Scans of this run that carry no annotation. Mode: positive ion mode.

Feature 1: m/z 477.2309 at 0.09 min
++++ (50-100%): 155.0702. +++ (15-50%): 173.0831. ++ (4-15%): 82.9006; 90.9357; 129.9081; 156.0756; 217.1093; 313.3130; 340.2345; 351.1023; 389.1870; 411.8409; 438.7427; 465.0124.

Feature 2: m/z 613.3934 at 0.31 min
++++ (50-100%): 158.1174; 289.2117. +++ (15-50%): 114.0915. ++ (4-15%): 159.1209; 290.2148. + (0-4%): 115.0948.

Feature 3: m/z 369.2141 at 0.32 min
++++ (50-100%): 176.1279; 238.1201. +++ (15-50%): 114.0915; 158.1174; 202.1436; 240.1171; 245.1855; 289.2118; 369.2145. ++ (4-15%): 177.1314; 194.0941; 239.1234; 290.2149. + (0-4%): 132.1019; 159.1208; 196.0909; 203.1469; 246.1892.

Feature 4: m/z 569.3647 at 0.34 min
++++ (50-100%): 114.0915; 158.1174; 289.2117. +++ (15-50%): 245.1855. ++ (4-15%): 115.0949; 159.1210; 290.2150. + (0-4%): 246.1887; 267.1676.

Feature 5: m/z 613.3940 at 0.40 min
++++ (50-100%): 158.1175; 289.2119. +++ (15-50%): 114.0916. ++ (4-15%): 159.1209; 290.2150.

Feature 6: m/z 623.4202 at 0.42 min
++++ (50-100%): 158.1175; 289.2118. +++ (15-50%): 114.0916; 290.2151. ++ (4-15%): 159.1209.

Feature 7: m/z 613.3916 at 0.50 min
++++ (50-100%): 158.1175; 289.2119. +++ (15-50%): 114.0916. ++ (4-15%): 159.1212; 290.2148.

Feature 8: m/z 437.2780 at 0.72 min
++++ (50-100%): 193.0970; 231.0850. +++ (15-50%): 114.0917; 158.1196. ++ (4-15%): 194.1005; 214.0616; 245.1898; 437.2751. + (0-4%): 127.0872; 149.0728; 159.1231; 231.0532.

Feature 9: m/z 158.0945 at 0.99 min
++++ (50-100%): 123.0916; 125.0025; 128.9507; 146.9612; 149.0709; 149.1072. +++ (15-50%): 88.9689; 90.9481; 97.0079; 106.0654; 106.9922; 113.9638; 114.0915; 125.9610; 131.9742; 135.9452; 153.9557. ++ (4-15%): 78.9976; 79.0548; 99.0444; 105.9351; 106.9802; 107.0739; 107.9506; 108.0685; 108.9584; 117.0574; 121.0760; 123.9454; 124.0758; 124.0951; 132.0806; 134.0474; 134.0838; 150.0744; 150.1108.

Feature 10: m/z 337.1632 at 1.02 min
++++ (50-100%): 337.1631. ++ (4-15%): 114.0915. + (0-4%): 76.9134; 137.8163; 145.9639.

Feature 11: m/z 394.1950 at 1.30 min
++++ (50-100%): 140.0681; 141.1153. ++ (4-15%): 114.0916; 141.0732; 149.0234; 150.0288; 151.0303; 394.2004. + (0-4%): 98.0723; 112.0880.

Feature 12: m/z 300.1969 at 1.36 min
++++ (50-100%): 89.0602; 133.0860; 149.0709. +++ (15-50%): 107.0706; 114.0916; 177.1120; 193.1001; 283.1749. ++ (4-15%): 90.0643; 134.0910; 170.1539; 175.0887; 185.1678; 194.1030; 239.1521; 255.1334; 284.1825. + (0-4%): 123.0929; 150.0757; 167.0832; 195.1245.

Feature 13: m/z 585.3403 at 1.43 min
++++ (50-100%): 158.1174. +++ (15-50%): 114.0915; 193.1000; 219.0761; 341.1609; 585.3390. ++ (4-15%): 123.0918; 149.0724; 159.1209; 245.1901; 342.1698. + (0-4%): 115.0956; 175.0522; 220.0816.

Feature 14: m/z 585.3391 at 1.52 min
++++ (50-100%): 158.1175. +++ (15-50%): 114.0916; 193.1001; 219.0762; 341.1606; 585.3388. ++ (4-15%): 123.0933; 149.0729; 159.1210; 220.0833; 245.1858; 342.1629.

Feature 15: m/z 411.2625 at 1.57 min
++++ (50-100%): 141.1134. +++ (15-50%): 140.0681. ++ (4-15%): 85.0774; 98.0717; 112.0871; 123.0919; 142.1176; 271.1548. + (0-4%): 114.0917; 135.0935; 141.0736; 283.1595.

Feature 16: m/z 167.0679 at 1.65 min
++++ (50-100%): 126.0914. +++ (15-50%): 167.0678. ++ (4-15%): 84.9602; 116.9664; 123.0917; 127.0754; 139.9821; 149.0708. + (0-4%): 102.9706; 106.0653; 109.0651; 120.9811; 121.0761; 122.0602; 124.0757; 127.0948; 141.0545; 144.9611.

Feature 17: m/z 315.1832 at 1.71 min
++++ (50-100%): 123.0917. +++ (15-50%): 102.0916; 167.1177; 193.0970. ++ (4-15%): 106.0653; 108.0683; 122.0840; 124.0952; 149.0708; 149.1072; 175.0864; 315.1815. + (0-4%): 114.0915; 123.1161; 150.0744; 166.0973; 168.1214; 194.1003.

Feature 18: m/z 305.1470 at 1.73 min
++++ (50-100%): 202.1438. +++ (15-50%): 100.0770; 114.0918; 158.1197; 174.1127. ++ (4-15%): 112.0764; 130.0878; 145.0750; 155.0720; 157.0857; 175.1186; 203.1485; 253.8842.

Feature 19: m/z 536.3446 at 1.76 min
++++ (50-100%): 158.1175; 219.0762. +++ (15-50%): 114.0929; 292.1651; 299.0614; 302.1480; 536.3439. ++ (4-15%): 159.1236; 167.0576; 220.0826; 245.1902; 293.1730. + (0-4%): 91.0587; 175.0528; 223.0672; 225.0449; 300.0650; 399.1423; 463.2641.

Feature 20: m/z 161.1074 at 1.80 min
++++ (50-100%): 161.1072. +++ (15-50%): 139.9821. ++ (4-15%): 116.9663. + (0-4%): 80.9456; 98.9558; 114.9710; 115.9702; 125.0598; 133.0759; 137.9868; 138.9858; 146.0837.

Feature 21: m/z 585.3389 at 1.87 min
++++ (50-100%): 158.1175. +++ (15-50%): 114.0916; 193.0971; 219.0762; 305.1465; 341.1604; 585.3386. ++ (4-15%): 123.0919; 149.0709; 159.1209; 245.1855; 342.1632. + (0-4%): 194.1002; 220.0795.

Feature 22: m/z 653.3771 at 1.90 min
++++ (50-100%): 158.1175. +++ (15-50%): 114.0916; 175.0864; 653.3751. ++ (4-15%): 155.0724; 159.1213; 173.0810; 193.1000; 409.1961. + (0-4%): 115.0964; 160.0650; 176.0927; 219.1163; 410.2066.

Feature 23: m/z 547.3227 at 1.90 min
++++ (50-100%): 158.1175. +++ (15-50%): 114.0916; 155.0703; 303.1438; 547.3221. ++ (4-15%): 87.0446; 159.1209. + (0-4%): 115.0964; 156.0758; 257.1010; 304.1530.

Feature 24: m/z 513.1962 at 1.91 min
++++ (50-100%): 279.0812. +++ (15-50%): 151.0341; 257.0498. ++ (4-15%): 173.0184; 257.1035; 280.0847. + (0-4%): 173.0809; 187.0079; 213.0238; 253.0548; 258.0514; 259.0795; 385.0975.

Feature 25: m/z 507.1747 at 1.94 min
++++ (50-100%): 273.0641. +++ (15-50%): 163.0277; 291.0747. ++ (4-15%): 181.0383; 257.0995; 274.0719; 274.0943; 292.0781. + (0-4%): 114.0928; 291.0454.

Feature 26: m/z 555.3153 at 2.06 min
++++ (50-100%): 289.1518. +++ (15-50%): 290.1549. ++ (4-15%): 145.0735; 189.0632.

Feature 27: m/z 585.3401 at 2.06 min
++++ (50-100%): 158.1174. +++ (15-50%): 114.0915; 193.0970; 219.0762; 341.1603; 585.3384. ++ (4-15%): 123.0918; 149.0709; 159.1209; 220.0791; 245.1858; 321.1338; 342.1635. + (0-4%): 115.0949; 194.1003.

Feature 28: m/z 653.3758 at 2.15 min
++++ (50-100%): 158.1174. +++ (15-50%): 114.0915; 175.0864; 653.3749. ++ (4-15%): 155.0701; 159.1210; 173.0809; 193.0965; 409.1956. + (0-4%): 111.0441; 115.0950; 176.0898; 217.1066; 219.1128; 303.1336.

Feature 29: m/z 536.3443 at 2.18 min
++++ (50-100%): 158.1176; 219.0762. +++ (15-50%): 114.0916; 292.1653; 536.3448. ++ (4-15%): 159.1211; 220.0798; 245.1861; 293.1686; 299.0667. + (0-4%): 167.0577; 241.1564.

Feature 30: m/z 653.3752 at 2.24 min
++++ (50-100%): 158.1175. +++ (15-50%): 114.0916; 175.0865; 653.3748. ++ (4-15%): 155.0701; 159.1211; 173.0809; 193.0968; 409.1968. + (0-4%): 176.0897; 217.1074; 219.1128; 303.1339.

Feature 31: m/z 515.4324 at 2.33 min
++++ (50-100%): 240.2319. +++ (15-50%): 158.1538; 241.2352. ++ (4-15%): 76.0763; 301.0590. + (0-4%): 114.0928; 140.1433; 159.1597; 319.0743.

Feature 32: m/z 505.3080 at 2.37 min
++++ (50-100%): 158.1175. +++ (15-50%): 114.0915; 155.0723; 261.1326; 309.0404; 505.3117. ++ (4-15%): 111.0456; 123.0918; 159.1232; 173.0812; 211.1472; 239.0919; 288.1732; 291.0306; 359.2144. + (0-4%): 89.0609; 115.0965; 219.1150; 350.0021.

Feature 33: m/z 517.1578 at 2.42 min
++++ (50-100%): 301.0590. +++ (15-50%): 319.0695. ++ (4-15%): 302.0623; 320.0729. + (0-4%): 203.0225; 229.0379; 273.0640.

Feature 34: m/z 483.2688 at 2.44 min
++++ (50-100%): 167.0814. +++ (15-50%): 83.0860. ++ (4-15%): 149.0709; 168.0849; 249.1594. + (0-4%): 121.0761; 123.0917; 193.0970; 250.1627.

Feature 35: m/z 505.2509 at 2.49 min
++++ (50-100%): 239.0887. +++ (15-50%): 289.1519. ++ (4-15%): 158.1176; 182.1901; 240.0921; 290.1550; 291.0302; 309.0410. + (0-4%): 123.0919; 145.0735.

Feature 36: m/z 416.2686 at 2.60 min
++++ (50-100%): 103.0757; 147.1015. +++ (15-50%): 135.0472; 147.0490. ++ (4-15%): 89.0610; 104.0803; 109.0320; 114.0919; 123.0935; 148.1069; 149.0711; 155.0723; 167.1204; 179.0734; 191.0761; 223.1033; 235.0992; 353.1982; 371.2169. + (0-4%): 87.0455; 95.0173; 101.0609; 145.0697; 165.0598; 173.0828; 193.1000; 217.1093; 354.2087.

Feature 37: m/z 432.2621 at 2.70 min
++++ (50-100%): 103.0757. +++ (15-50%): 147.0471; 147.1014. ++ (4-15%): 95.0163; 104.0790; 109.0318; 135.0472; 155.0701; 179.0732; 191.0732; 235.0993. + (0-4%): 77.0059; 121.0317; 145.0676; 148.1049; 165.0577; 397.2247.

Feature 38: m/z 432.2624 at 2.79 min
++++ (50-100%): 155.0701. +++ (15-50%): 103.0757; 173.0807; 217.1068. ++ (4-15%): 83.0497; 95.0163; 111.0443; 123.0917; 127.0754; 129.0546; 135.0471; 147.0471; 147.1014; 149.0708; 156.0734; 179.0732; 191.0732; 389.1801. + (0-4%): 89.0601; 101.0600; 104.0790; 109.0318; 113.0598; 193.0970; 207.1126; 235.0992; 261.1329; 345.1549.

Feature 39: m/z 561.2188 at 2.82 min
++++ (50-100%): 219.0761; 237.0866. +++ (15-50%): 89.0602; 107.0705; 193.0970; 281.1128. ++ (4-15%): 175.0501; 193.0606; 220.0794; 238.0899; 282.1159. + (0-4%): 108.0738; 147.0551; 149.0710; 194.1004.

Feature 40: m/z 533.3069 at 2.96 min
++++ (50-100%): 89.0602; 103.0757; 193.0970. +++ (15-50%): 133.0859; 147.1015; 385.2425; 533.3071. ++ (4-15%): 87.0445; 104.0790; 149.0708; 175.0860; 177.1120; 194.1005; 386.2463. + (0-4%): 90.0635; 107.0705; 121.0764; 134.0900; 148.1048; 191.1276; 219.0761; 221.1382; 341.2159.

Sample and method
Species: Homo sapiens
Acquired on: Q Exactive
Preparation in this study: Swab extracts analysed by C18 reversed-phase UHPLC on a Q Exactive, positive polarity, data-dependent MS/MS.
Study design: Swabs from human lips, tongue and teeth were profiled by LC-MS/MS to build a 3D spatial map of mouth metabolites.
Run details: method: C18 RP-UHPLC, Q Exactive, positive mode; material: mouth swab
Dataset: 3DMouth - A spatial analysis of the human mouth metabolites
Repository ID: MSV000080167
